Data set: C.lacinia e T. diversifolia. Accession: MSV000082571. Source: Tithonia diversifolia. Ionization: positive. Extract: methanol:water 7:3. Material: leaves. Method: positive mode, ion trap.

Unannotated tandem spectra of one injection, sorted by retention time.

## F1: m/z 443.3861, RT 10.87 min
(181.199, 451)
(227.201, 157)
(241.233, 283)
(259.204, 470)
(277.185, 1000)
(319.269, 192)
(337.216, 262)
(365.260, 920)
(407.260, 207)
(425.267, 373)

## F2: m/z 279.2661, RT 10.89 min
(149.132, 1000)
(167.023, 68)
(173.211, 94)
(199.179, 50)
(201.108, 117)
(203.148, 61)
(205.117, 672)
(217.179, 57)
(219.130, 999)
(261.240, 179)

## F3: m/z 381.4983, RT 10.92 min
(161.187, 227)
(187.201, 284)
(197.181, 287)
(201.192, 315)
(215.176, 900)
(219.210, 234)
(225.084, 205)
(243.202, 1000)
(261.167, 667)
(275.196, 207)

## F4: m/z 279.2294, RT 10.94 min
(149.090, 578)
(191.086, 85)
(201.180, 187)
(205.138, 390)
(215.130, 57)
(219.151, 1000)

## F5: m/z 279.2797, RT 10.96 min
(149.116, 713)
(173.177, 51)
(201.123, 160)
(205.125, 257)
(217.224, 73)
(219.133, 1000)
(243.148, 46)
(261.199, 63)

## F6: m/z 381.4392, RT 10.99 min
(181.207, 267)
(197.165, 455)
(199.203, 183)
(201.160, 220)
(215.164, 494)
(225.230, 452)
(243.167, 1000)
(247.198, 368)
(261.194, 768)
(275.111, 296)

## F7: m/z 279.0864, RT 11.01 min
(147.123, 52)
(149.110, 835)
(190.187, 67)
(201.121, 168)
(205.087, 532)
(217.269, 99)
(219.155, 1000)

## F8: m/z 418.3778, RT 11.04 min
(145.077, 204)
(215.242, 226)
(225.168, 183)
(231.107, 1000)
(249.115, 962)
(261.179, 938)
(266.100, 172)
(284.160, 772)
(288.148, 175)
(383.246, 836)

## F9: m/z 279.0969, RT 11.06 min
(149.132, 684)
(182.148, 68)
(189.156, 81)
(196.117, 46)
(199.139, 99)
(201.227, 57)
(205.195, 145)
(215.242, 54)
(217.237, 150)
(219.135, 1000)

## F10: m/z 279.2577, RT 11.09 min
(149.124, 1000)
(189.205, 218)
(191.182, 70)
(201.100, 288)
(205.180, 327)
(217.211, 53)
(219.122, 659)
(234.211, 66)
(260.211, 65)
(261.249, 138)

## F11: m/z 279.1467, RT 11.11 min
(149.098, 572)
(189.179, 282)
(199.023, 49)
(205.136, 330)
(219.133, 1000)
(223.075, 69)
(231.149, 82)
(233.242, 48)
(235.265, 56)
(237.242, 65)

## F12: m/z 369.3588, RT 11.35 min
(171.197, 200)
(185.177, 242)
(189.188, 150)
(199.211, 269)
(209.196, 160)
(217.171, 364)
(227.176, 1000)
(245.246, 841)
(263.192, 555)
(281.178, 539)

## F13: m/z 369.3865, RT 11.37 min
(171.203, 107)
(199.189, 543)
(203.242, 99)
(217.232, 447)
(219.173, 85)
(227.177, 875)
(235.170, 141)
(245.185, 1000)
(263.200, 558)
(281.234, 364)

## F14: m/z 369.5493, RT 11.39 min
(157.189, 179)
(171.192, 212)
(185.130, 155)
(199.165, 353)
(217.191, 420)
(227.178, 954)
(235.162, 228)
(245.189, 911)
(263.195, 1000)
(281.246, 265)

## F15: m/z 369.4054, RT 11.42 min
(179.167, 196)
(189.229, 153)
(199.178, 572)
(203.169, 208)
(217.203, 408)
(227.183, 1000)
(235.204, 254)
(245.193, 810)
(263.253, 615)
(281.200, 480)

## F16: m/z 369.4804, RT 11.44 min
(135.144, 115)
(171.219, 151)
(185.240, 158)
(199.232, 381)
(217.200, 430)
(227.174, 850)
(235.261, 124)
(245.169, 1000)
(263.190, 475)
(281.196, 330)

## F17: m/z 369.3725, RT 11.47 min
(163.125, 76)
(185.176, 102)
(189.204, 261)
(199.207, 255)
(203.195, 86)
(217.182, 275)
(227.174, 1000)
(245.175, 781)
(263.174, 725)
(281.200, 357)

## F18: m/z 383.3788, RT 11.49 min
(189.205, 102)
(199.197, 190)
(201.186, 217)
(203.177, 123)
(217.233, 284)
(227.201, 223)
(235.194, 106)
(245.202, 540)
(263.243, 652)
(281.209, 1000)

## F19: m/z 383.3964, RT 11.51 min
(175.184, 117)
(191.159, 119)
(199.170, 156)
(201.197, 193)
(203.235, 162)
(217.182, 318)
(227.182, 173)
(245.197, 626)
(263.195, 979)
(281.207, 1000)

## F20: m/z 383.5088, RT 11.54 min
(149.193, 76)
(189.194, 81)
(199.187, 190)
(201.214, 126)
(203.167, 188)
(217.205, 323)
(227.157, 260)
(245.182, 535)
(263.203, 917)
(281.230, 1000)

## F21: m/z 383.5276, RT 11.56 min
(157.162, 155)
(181.195, 157)
(199.170, 404)
(201.235, 189)
(203.163, 170)
(217.227, 463)
(227.159, 269)
(245.214, 957)
(263.184, 971)
(281.212, 1000)

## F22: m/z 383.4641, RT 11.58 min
(175.186, 287)
(199.155, 370)
(201.188, 151)
(203.156, 103)
(217.197, 458)
(227.151, 112)
(235.250, 146)
(245.209, 667)
(263.250, 603)
(281.203, 1000)

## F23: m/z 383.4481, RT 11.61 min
(135.155, 99)
(181.126, 109)
(199.226, 260)
(203.191, 141)
(217.186, 314)
(219.152, 177)
(227.195, 286)
(245.237, 690)
(263.205, 860)
(281.211, 1000)

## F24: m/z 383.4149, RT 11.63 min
(189.168, 114)
(199.206, 245)
(201.183, 108)
(203.187, 174)
(217.215, 300)
(219.159, 159)
(227.176, 174)
(245.167, 398)
(263.216, 833)
(281.214, 1000)

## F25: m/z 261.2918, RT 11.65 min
(173.223, 67)
(183.087, 53)
(197.206, 166)
(199.169, 71)
(201.193, 272)
(203.086, 80)
(215.189, 826)
(219.200, 66)
(225.183, 75)
(243.200, 1000)

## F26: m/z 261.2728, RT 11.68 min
(197.209, 127)
(199.161, 76)
(201.149, 127)
(203.157, 53)
(215.193, 457)
(219.083, 45)
(225.126, 135)
(243.170, 1000)

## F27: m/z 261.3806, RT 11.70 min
(145.168, 46)
(173.215, 92)
(175.150, 54)
(197.194, 185)
(201.116, 249)
(203.166, 53)
(215.181, 627)
(225.174, 114)
(233.176, 80)
(243.174, 1000)

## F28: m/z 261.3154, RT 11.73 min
(173.183, 105)
(187.192, 48)
(197.138, 71)
(199.186, 81)
(201.154, 273)
(203.053, 72)
(215.190, 825)
(225.197, 166)
(243.171, 1000)

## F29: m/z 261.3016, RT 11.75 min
(159.093, 41)
(163.023, 68)
(173.134, 150)
(187.023, 48)
(199.198, 320)
(201.186, 419)
(202.961, 55)
(203.229, 96)
(215.227, 1000)
(243.152, 926)

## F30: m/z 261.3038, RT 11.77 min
(173.162, 133)
(187.215, 91)
(197.211, 111)
(199.157, 80)
(201.179, 159)
(203.144, 100)
(215.206, 690)
(225.153, 74)
(243.189, 1000)

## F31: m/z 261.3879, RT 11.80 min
(173.138, 116)
(178.992, 57)
(197.203, 77)
(199.163, 155)
(201.169, 166)
(215.182, 625)
(217.101, 73)
(225.115, 74)
(233.191, 47)
(243.203, 1000)

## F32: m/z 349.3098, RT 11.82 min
(171.115, 46)
(173.138, 109)
(187.124, 52)
(197.162, 123)
(201.194, 84)
(215.203, 757)
(225.160, 88)
(243.173, 1000)
(261.212, 819)
(331.230, 71)

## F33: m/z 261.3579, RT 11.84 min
(165.172, 46)
(173.164, 94)
(183.185, 56)
(199.181, 99)
(201.107, 115)
(203.155, 97)
(215.217, 411)
(219.168, 78)
(225.132, 140)
(243.167, 1000)

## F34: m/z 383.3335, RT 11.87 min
(189.167, 148)
(191.182, 187)
(199.207, 218)
(203.137, 262)
(217.184, 521)
(227.212, 351)
(245.215, 677)
(263.191, 1000)
(281.225, 762)
(365.301, 223)

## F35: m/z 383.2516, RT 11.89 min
(175.199, 211)
(199.196, 269)
(201.171, 193)
(217.248, 423)
(227.173, 303)
(243.148, 242)
(245.183, 869)
(262.189, 281)
(263.196, 971)
(281.208, 1000)

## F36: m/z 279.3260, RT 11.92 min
(149.094, 549)
(201.091, 151)
(205.155, 276)
(215.169, 125)
(219.111, 1000)
(223.084, 60)
(243.220, 193)
(251.243, 61)
(261.190, 48)

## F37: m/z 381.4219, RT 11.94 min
(167.178, 144)
(187.160, 178)
(197.190, 343)
(215.190, 618)
(225.166, 206)
(233.189, 164)
(243.181, 820)
(261.173, 1000)
(275.151, 143)
(279.180, 356)

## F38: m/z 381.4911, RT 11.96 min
(181.160, 120)
(187.207, 118)
(197.148, 312)
(201.121, 116)
(215.177, 597)
(225.165, 177)
(233.154, 135)
(243.155, 783)
(261.167, 1000)
(279.204, 519)

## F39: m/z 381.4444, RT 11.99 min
(167.127, 346)
(187.192, 315)
(197.155, 334)
(215.223, 599)
(225.166, 296)
(233.182, 190)
(243.161, 925)
(261.156, 1000)
(279.209, 519)
(363.206, 177)

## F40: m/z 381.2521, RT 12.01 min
(167.157, 135)
(173.150, 130)
(179.169, 140)
(187.181, 186)
(197.156, 222)
(215.182, 511)
(225.180, 149)
(243.174, 545)
(261.202, 1000)
(279.206, 401)

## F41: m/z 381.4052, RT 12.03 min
(167.171, 198)
(179.174, 146)
(197.164, 256)
(201.213, 136)
(215.174, 662)
(225.153, 242)
(233.204, 220)
(243.172, 922)
(261.184, 1000)
(279.189, 456)

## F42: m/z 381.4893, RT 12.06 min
(167.145, 232)
(179.135, 189)
(187.171, 188)
(197.179, 216)
(215.203, 785)
(225.216, 233)
(233.216, 198)
(243.152, 1000)
(261.228, 954)
(279.215, 415)

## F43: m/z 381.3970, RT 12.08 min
(167.140, 187)
(179.211, 185)
(197.133, 431)
(199.193, 139)
(215.129, 518)
(225.219, 239)
(233.194, 207)
(243.197, 984)
(261.231, 1000)
(279.155, 440)

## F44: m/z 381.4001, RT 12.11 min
(167.160, 177)
(187.191, 195)
(197.166, 258)
(199.189, 115)
(215.212, 326)
(225.217, 205)
(233.201, 176)
(243.191, 941)
(261.171, 1000)
(279.150, 190)

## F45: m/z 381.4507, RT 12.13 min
(167.203, 170)
(187.200, 165)
(197.229, 325)
(215.143, 601)
(225.208, 200)
(233.144, 236)
(243.188, 907)
(261.176, 1000)
(275.193, 172)
(279.152, 357)

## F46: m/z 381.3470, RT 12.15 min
(171.179, 218)
(181.217, 192)
(187.184, 215)
(197.188, 555)
(215.184, 759)
(225.142, 225)
(233.210, 293)
(243.208, 915)
(261.194, 1000)
(279.155, 409)

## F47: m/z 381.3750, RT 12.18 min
(167.151, 267)
(169.163, 239)
(179.174, 171)
(197.171, 209)
(215.182, 417)
(225.153, 202)
(233.179, 265)
(243.150, 1000)
(261.161, 859)
(279.225, 219)

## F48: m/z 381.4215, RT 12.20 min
(179.147, 144)
(187.227, 292)
(197.180, 369)
(201.207, 183)
(215.208, 1000)
(225.181, 210)
(233.237, 144)
(243.159, 946)
(261.180, 971)
(279.199, 150)

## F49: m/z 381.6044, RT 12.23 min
(169.195, 209)
(197.168, 282)
(201.176, 189)
(215.152, 512)
(225.164, 303)
(233.178, 150)
(243.133, 1000)
(261.173, 942)
(275.208, 201)
(279.140, 429)

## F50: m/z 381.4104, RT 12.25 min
(169.187, 128)
(181.192, 113)
(187.204, 141)
(197.210, 226)
(215.204, 457)
(225.173, 201)
(243.157, 1000)
(261.200, 747)
(275.203, 141)
(279.176, 255)

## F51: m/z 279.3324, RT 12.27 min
(149.119, 481)
(191.119, 53)
(201.094, 226)
(205.111, 129)
(215.261, 69)
(217.274, 72)
(219.152, 1000)
(251.145, 59)
(261.287, 74)

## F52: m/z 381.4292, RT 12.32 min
(181.187, 236)
(197.180, 307)
(199.066, 138)
(215.176, 600)
(225.113, 148)
(229.229, 123)
(243.170, 1000)
(261.171, 641)
(275.193, 296)
(279.195, 420)

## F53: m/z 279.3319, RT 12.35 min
(149.133, 725)
(191.149, 70)
(201.171, 168)
(205.115, 510)
(217.060, 82)
(219.126, 1000)
(223.179, 79)
(242.211, 53)
(243.262, 58)
(261.293, 240)

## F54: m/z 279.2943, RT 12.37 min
(149.130, 793)
(189.179, 67)
(191.141, 93)
(201.238, 162)
(205.161, 166)
(215.202, 85)
(219.120, 1000)
(223.088, 93)
(233.227, 151)
(261.156, 131)

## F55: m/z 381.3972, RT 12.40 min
(181.160, 236)
(187.204, 176)
(197.165, 281)
(215.201, 389)
(225.147, 230)
(243.191, 713)
(261.178, 1000)
(275.223, 213)
(279.166, 436)
(293.137, 170)

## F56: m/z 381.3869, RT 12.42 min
(181.208, 161)
(197.150, 389)
(215.184, 650)
(225.146, 438)
(233.201, 261)
(243.179, 1000)
(261.180, 530)
(275.211, 307)
(279.204, 236)
(293.238, 184)

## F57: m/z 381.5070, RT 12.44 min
(181.133, 259)
(187.216, 312)
(197.156, 361)
(215.199, 784)
(225.150, 434)
(243.163, 1000)
(261.211, 963)
(275.208, 261)
(279.232, 311)
(293.182, 270)

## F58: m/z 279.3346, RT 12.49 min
(149.117, 573)
(167.211, 54)
(169.194, 137)
(173.160, 67)
(201.109, 47)
(205.160, 191)
(215.212, 120)
(219.162, 1000)
(261.195, 116)

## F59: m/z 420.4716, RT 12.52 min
(150.023, 148)
(183.023, 229)
(203.242, 146)
(207.023, 175)
(223.273, 228)
(231.073, 1000)
(249.091, 828)
(284.172, 937)
(349.305, 370)
(403.430, 230)

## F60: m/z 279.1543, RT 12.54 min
(149.118, 469)
(187.111, 129)
(201.100, 188)
(205.170, 173)
(215.186, 96)
(217.145, 115)
(219.141, 1000)
(233.159, 151)
(261.199, 162)
(269.804, 97)

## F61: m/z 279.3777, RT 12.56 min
(149.134, 645)
(159.145, 100)
(187.155, 148)
(201.146, 197)
(205.103, 299)
(215.240, 168)
(217.148, 58)
(219.127, 1000)
(229.117, 62)
(261.163, 356)

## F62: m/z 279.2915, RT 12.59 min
(149.137, 593)
(187.162, 151)
(201.116, 177)
(205.163, 206)
(215.185, 182)
(219.133, 1000)
(223.179, 86)
(225.113, 81)
(233.228, 77)
(261.156, 477)

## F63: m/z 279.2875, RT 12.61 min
(149.118, 592)
(159.148, 66)
(191.032, 64)
(201.195, 168)
(205.113, 160)
(215.169, 203)
(219.158, 1000)
(233.238, 107)
(243.159, 148)
(261.239, 176)

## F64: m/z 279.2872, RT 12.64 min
(137.180, 72)
(149.114, 1000)
(187.172, 146)
(201.101, 295)
(205.109, 375)
(215.189, 291)
(219.106, 786)
(225.172, 148)
(243.243, 229)
(261.168, 350)

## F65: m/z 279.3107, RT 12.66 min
(149.099, 510)
(169.148, 43)
(189.232, 58)
(197.093, 99)
(201.066, 194)
(205.033, 244)
(215.194, 171)
(219.136, 1000)
(223.207, 41)
(261.206, 264)

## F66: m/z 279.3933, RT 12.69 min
(149.125, 795)
(187.240, 99)
(191.089, 64)
(197.144, 102)
(201.084, 176)
(205.079, 549)
(217.179, 65)
(219.163, 1000)
(233.211, 62)
(243.113, 94)

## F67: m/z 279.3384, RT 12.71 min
(145.131, 49)
(149.107, 569)
(159.180, 43)
(197.244, 66)
(201.085, 80)
(205.097, 263)
(219.092, 1000)
(223.226, 52)
(243.070, 117)
(261.163, 109)

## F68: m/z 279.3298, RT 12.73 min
(149.160, 767)
(171.211, 42)
(201.123, 239)
(204.796, 55)
(205.142, 328)
(219.140, 1000)
(233.175, 151)
(261.198, 73)

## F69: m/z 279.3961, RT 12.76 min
(149.117, 509)
(201.183, 154)
(205.150, 290)
(219.117, 1000)
(261.225, 58)

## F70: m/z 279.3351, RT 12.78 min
(149.114, 706)
(173.142, 50)
(201.096, 193)
(205.125, 344)
(219.129, 1000)
(228.179, 42)
(261.184, 100)

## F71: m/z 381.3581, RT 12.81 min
(179.134, 140)
(181.213, 273)
(197.190, 342)
(199.216, 134)
(215.192, 674)
(225.159, 312)
(243.185, 1000)
(247.258, 138)
(261.183, 582)
(275.211, 277)

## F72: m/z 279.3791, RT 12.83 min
(149.145, 648)
(189.088, 42)
(201.169, 270)
(205.062, 208)
(219.115, 1000)
(261.214, 81)

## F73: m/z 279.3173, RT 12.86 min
(149.147, 482)
(201.137, 125)
(205.136, 127)
(219.143, 1000)
(223.202, 46)
(237.148, 60)

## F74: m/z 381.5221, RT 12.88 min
(181.132, 188)
(197.142, 268)
(201.206, 204)
(215.182, 794)
(225.199, 282)
(243.211, 1000)
(261.194, 754)
(275.185, 342)
(293.184, 231)
(363.254, 228)

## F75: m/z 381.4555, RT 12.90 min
(181.166, 237)
(197.185, 313)
(201.161, 294)
(215.180, 882)
(225.135, 240)
(243.191, 1000)
(261.167, 978)
(275.203, 394)
(293.231, 222)
(363.287, 425)

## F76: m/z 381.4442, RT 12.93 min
(181.203, 224)
(197.177, 229)
(201.165, 285)
(215.194, 505)
(225.180, 298)
(243.152, 1000)
(261.211, 768)
(275.210, 437)
(279.185, 198)
(363.248, 312)

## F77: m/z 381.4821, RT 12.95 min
(181.159, 166)
(197.209, 382)
(199.178, 159)
(201.103, 165)
(215.181, 647)
(225.188, 285)
(243.171, 983)
(261.169, 1000)
(275.198, 335)
(363.272, 320)

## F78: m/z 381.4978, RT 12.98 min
(181.167, 275)
(187.222, 221)
(197.207, 167)
(215.189, 604)
(225.185, 381)
(243.169, 1000)
(261.205, 944)
(275.231, 231)
(293.235, 157)
(363.258, 409)

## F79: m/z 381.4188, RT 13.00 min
(169.186, 214)
(197.179, 352)
(201.138, 249)
(215.206, 723)
(233.195, 294)
(243.159, 973)
(261.139, 1000)
(275.229, 310)
(293.161, 219)
(363.251, 379)

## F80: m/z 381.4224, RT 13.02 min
(181.167, 299)
(197.170, 213)
(201.147, 263)
(215.199, 697)
(217.196, 157)
(225.102, 244)
(243.194, 858)
(261.157, 1000)
(275.149, 225)
(363.249, 366)

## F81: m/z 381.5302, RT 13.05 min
(181.117, 310)
(197.191, 236)
(215.179, 548)
(225.200, 249)
(233.185, 203)
(243.180, 854)
(261.166, 1000)
(275.249, 152)
(293.202, 176)
(363.247, 384)

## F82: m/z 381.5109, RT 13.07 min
(181.191, 184)
(197.195, 310)
(199.155, 215)
(201.149, 208)
(215.147, 748)
(225.167, 251)
(243.148, 1000)
(261.185, 879)
(275.194, 330)
(363.264, 463)

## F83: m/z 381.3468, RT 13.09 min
(169.174, 304)
(197.211, 393)
(199.143, 229)
(201.174, 247)
(215.184, 916)
(225.160, 321)
(243.178, 1000)
(261.206, 1000)
(275.214, 417)
(363.260, 381)

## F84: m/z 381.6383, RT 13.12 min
(181.183, 334)
(187.178, 167)
(197.133, 194)
(201.230, 244)
(215.179, 471)
(225.157, 309)
(243.184, 1000)
(261.189, 642)
(275.179, 290)
(363.199, 220)

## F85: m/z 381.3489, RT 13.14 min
(181.197, 210)
(197.192, 535)
(199.184, 137)
(201.162, 238)
(215.174, 901)
(225.164, 512)
(243.178, 1000)
(261.154, 748)
(275.156, 202)
(363.234, 310)

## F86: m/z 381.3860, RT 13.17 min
(169.210, 110)
(179.190, 143)
(197.175, 379)
(201.117, 123)
(215.186, 599)
(225.177, 268)
(243.171, 1000)
(261.196, 823)
(275.178, 269)
(293.248, 142)

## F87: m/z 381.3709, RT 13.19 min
(181.208, 361)
(187.170, 234)
(197.122, 264)
(215.184, 614)
(225.213, 469)
(243.198, 1000)
(261.166, 801)
(279.200, 207)
(293.227, 206)
(363.271, 304)

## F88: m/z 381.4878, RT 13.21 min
(181.142, 233)
(187.179, 205)
(197.147, 381)
(201.160, 184)
(215.206, 688)
(225.189, 243)
(243.179, 1000)
(247.180, 211)
(261.165, 720)
(275.221, 381)

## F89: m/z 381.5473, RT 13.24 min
(181.137, 183)
(197.148, 341)
(199.231, 167)
(201.164, 232)
(215.194, 458)
(225.192, 369)
(243.159, 968)
(261.198, 1000)
(275.209, 325)
(363.223, 169)

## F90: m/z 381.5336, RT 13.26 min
(181.165, 207)
(187.240, 117)
(197.180, 188)
(201.168, 177)
(215.206, 521)
(225.119, 183)
(243.172, 869)
(261.171, 1000)
(275.202, 247)
(293.217, 104)

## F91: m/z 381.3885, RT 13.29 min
(169.173, 275)
(181.198, 443)
(197.178, 573)
(199.149, 205)
(201.186, 238)
(215.156, 892)
(225.143, 284)
(243.183, 1000)
(261.188, 884)
(363.211, 304)

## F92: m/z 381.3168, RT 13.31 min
(181.176, 260)
(197.202, 643)
(199.188, 327)
(201.158, 321)
(215.154, 659)
(225.143, 377)
(243.160, 961)
(261.191, 1000)
(275.185, 423)
(363.241, 206)

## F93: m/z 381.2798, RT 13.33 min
(181.149, 161)
(187.201, 137)
(197.178, 421)
(215.206, 450)
(225.222, 331)
(243.201, 1000)
(261.215, 602)
(275.205, 312)
(346.259, 169)
(363.300, 152)

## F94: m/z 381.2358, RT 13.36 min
(169.220, 161)
(187.162, 190)
(197.175, 398)
(215.209, 583)
(225.185, 314)
(243.179, 1000)
(261.183, 804)
(275.233, 294)
(345.226, 581)
(346.229, 319)

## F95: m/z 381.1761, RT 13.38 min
(181.212, 155)
(197.203, 219)
(199.163, 187)
(215.187, 726)
(225.153, 220)
(243.164, 1000)
(261.170, 843)
(345.244, 970)
(346.254, 183)
(363.242, 187)

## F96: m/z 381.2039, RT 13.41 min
(173.173, 189)
(197.139, 416)
(201.139, 277)
(215.208, 495)
(225.187, 265)
(243.164, 760)
(261.172, 1000)
(345.270, 838)
(346.257, 180)
(363.252, 268)

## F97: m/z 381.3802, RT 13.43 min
(173.180, 226)
(181.158, 465)
(197.166, 331)
(215.180, 586)
(225.158, 297)
(243.191, 1000)
(261.190, 916)
(275.186, 382)
(346.276, 228)
(363.297, 224)

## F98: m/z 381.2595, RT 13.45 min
(169.220, 148)
(187.191, 137)
(197.181, 289)
(201.175, 137)
(215.166, 423)
(225.151, 244)
(233.198, 156)
(243.213, 1000)
(261.181, 745)
(345.259, 354)

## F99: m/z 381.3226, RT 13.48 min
(163.176, 197)
(181.181, 268)
(187.213, 260)
(197.170, 326)
(199.160, 197)
(215.146, 448)
(225.158, 319)
(243.181, 1000)
(261.198, 858)
(275.240, 183)

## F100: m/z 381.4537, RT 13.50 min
(169.188, 161)
(181.146, 216)
(197.207, 360)
(199.163, 143)
(201.189, 376)
(215.250, 390)
(225.216, 219)
(243.152, 1000)
(261.158, 665)
(275.201, 283)

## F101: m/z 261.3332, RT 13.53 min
(173.224, 76)
(197.210, 153)
(199.234, 80)
(201.146, 271)
(203.212, 79)
(215.202, 1000)
(243.137, 907)

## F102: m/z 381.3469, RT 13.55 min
(181.183, 192)
(197.155, 175)
(199.181, 195)
(201.183, 118)
(215.231, 315)
(225.214, 238)
(243.208, 1000)
(261.200, 484)
(275.220, 350)
(279.202, 189)

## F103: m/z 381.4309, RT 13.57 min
(181.179, 252)
(187.217, 138)
(197.156, 274)
(201.164, 186)
(215.183, 594)
(225.201, 254)
(243.162, 918)
(261.213, 1000)
(275.185, 243)
(293.245, 211)

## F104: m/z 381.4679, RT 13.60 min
(181.184, 302)
(197.170, 273)
(199.190, 170)
(201.137, 134)
(215.195, 526)
(225.119, 282)
(233.158, 139)
(243.146, 1000)
(261.177, 672)
(275.191, 313)

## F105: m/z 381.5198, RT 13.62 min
(181.159, 302)
(197.153, 320)
(199.232, 151)
(201.224, 129)
(215.204, 620)
(225.180, 410)
(243.173, 1000)
(261.213, 990)
(275.226, 150)
(293.205, 207)

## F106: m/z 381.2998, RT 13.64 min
(173.176, 174)
(181.178, 275)
(187.190, 163)
(197.211, 436)
(215.184, 597)
(225.138, 395)
(233.213, 190)
(243.134, 1000)
(261.183, 650)
(275.201, 228)

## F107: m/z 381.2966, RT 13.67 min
(179.193, 196)
(187.134, 213)
(197.192, 425)
(201.232, 187)
(215.209, 559)
(225.180, 211)
(243.177, 1000)
(261.216, 802)
(275.222, 236)
(293.214, 160)

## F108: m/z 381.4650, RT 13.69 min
(181.138, 277)
(187.163, 168)
(197.193, 246)
(215.206, 461)
(225.172, 263)
(233.207, 177)
(243.130, 1000)
(261.169, 698)
(275.161, 226)
(293.204, 166)

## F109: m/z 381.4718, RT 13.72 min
(145.146, 205)
(181.216, 366)
(187.205, 272)
(197.211, 460)
(199.186, 342)
(215.097, 477)
(225.121, 550)
(243.199, 923)
(261.188, 1000)
(275.239, 366)

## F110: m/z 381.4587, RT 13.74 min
(173.211, 244)
(179.161, 182)
(181.207, 357)
(197.165, 309)
(215.196, 597)
(225.158, 425)
(243.169, 872)
(261.187, 1000)
(275.232, 322)
(279.184, 250)

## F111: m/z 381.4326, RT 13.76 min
(181.182, 258)
(187.206, 167)
(197.188, 471)
(201.188, 175)
(215.169, 827)
(225.167, 307)
(243.185, 946)
(247.164, 153)
(261.224, 1000)
(275.162, 263)

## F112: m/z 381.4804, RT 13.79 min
(173.223, 178)
(181.197, 435)
(187.236, 258)
(197.196, 323)
(215.177, 625)
(225.144, 293)
(243.148, 868)
(261.170, 1000)
(275.219, 342)
(293.203, 369)

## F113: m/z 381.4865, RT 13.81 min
(173.154, 265)
(181.203, 468)
(197.232, 367)
(199.190, 235)
(215.181, 750)
(225.185, 429)
(243.152, 1000)
(261.191, 898)
(275.199, 369)
(279.198, 214)

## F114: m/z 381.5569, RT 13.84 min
(165.199, 104)
(181.179, 160)
(197.181, 222)
(215.170, 505)
(225.170, 242)
(233.240, 113)
(243.152, 1000)
(261.216, 567)
(275.163, 264)
(293.159, 100)

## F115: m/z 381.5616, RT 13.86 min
(181.190, 323)
(187.188, 187)
(197.199, 356)
(199.134, 348)
(201.204, 224)
(215.209, 628)
(225.168, 155)
(243.150, 1000)
(261.183, 856)
(275.233, 340)

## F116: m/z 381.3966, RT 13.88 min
(169.174, 207)
(181.163, 334)
(197.164, 548)
(199.161, 242)
(201.177, 191)
(215.206, 793)
(225.162, 469)
(243.181, 800)
(261.194, 1000)
(275.193, 577)

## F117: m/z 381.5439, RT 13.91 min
(181.186, 268)
(197.147, 242)
(199.242, 107)
(201.159, 200)
(215.214, 498)
(225.180, 205)
(233.168, 146)
(243.183, 1000)
(261.172, 589)
(275.221, 217)

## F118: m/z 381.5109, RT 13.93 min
(181.182, 275)
(197.163, 417)
(201.129, 190)
(215.198, 540)
(225.155, 413)
(233.141, 195)
(243.169, 1000)
(261.166, 696)
(275.169, 475)
(279.212, 261)
